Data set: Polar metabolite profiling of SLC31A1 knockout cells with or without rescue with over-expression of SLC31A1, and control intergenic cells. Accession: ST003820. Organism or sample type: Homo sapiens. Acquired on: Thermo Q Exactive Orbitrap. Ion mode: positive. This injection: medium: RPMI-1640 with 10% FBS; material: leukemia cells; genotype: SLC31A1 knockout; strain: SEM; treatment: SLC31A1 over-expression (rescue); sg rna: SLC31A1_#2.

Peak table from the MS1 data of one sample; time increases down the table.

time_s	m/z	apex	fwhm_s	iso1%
110	775.987	3.2e6	30	-
110	530.288	3.1e6	14	-
110	772.621	2.9e6	27	-
110	751.456	2.8e6	24	94
110	729.944	2.3e6	24	103
110	352.160	2.2e6	6	-
110	797.625	2.2e6	14	-
110	720.552	1.9e6	22	-
110	360.180	1.9e6	16	-
110	791.625	1.6e6	27	-
112	421.317	3.8e6	14	-
112	687.432	3.7e6	24	-
112	815.635	3.6e6	30	-
112	665.418	3.5e6	21	-
112	782.473	3.3e6	17	-
112	423.776	3.2e6	19	-
112	760.963	3.2e6	17	59
112	118.065	2.7e6	17	-
112	773.971	2.6e6	28	-
112	487.299	2.5e6	16	-
112	675.543	2.3e6	14	-
113	502.293	3.6e6	16	-
113	643.406	3.4e6	22	77
113	916.569	2.7e6	17	-
113	599.882	2.7e6	22	-
113	619.377	2.3e6	21	-
113	960.595	1.7e6	8	-
115	443.273	3.8e6	14	-
115	377.233	2.9e6	13	-
115	592.353	2.7e6	13	-
115	868.511	2.5e6	14	-
115	309.227	2.3e6	8	-
115	316.212	2.0e6	6	-
117	228.196	2.9e6	19	-
117	465.286	2.8e6	19	-
117	271.201	2.7e6	14	-
117	873.547	2.3e6	21	-
117	370.735	1.8e6	6	-
117	763.721	1.7e6	11	-
118	152.107	2.5e6	14	-
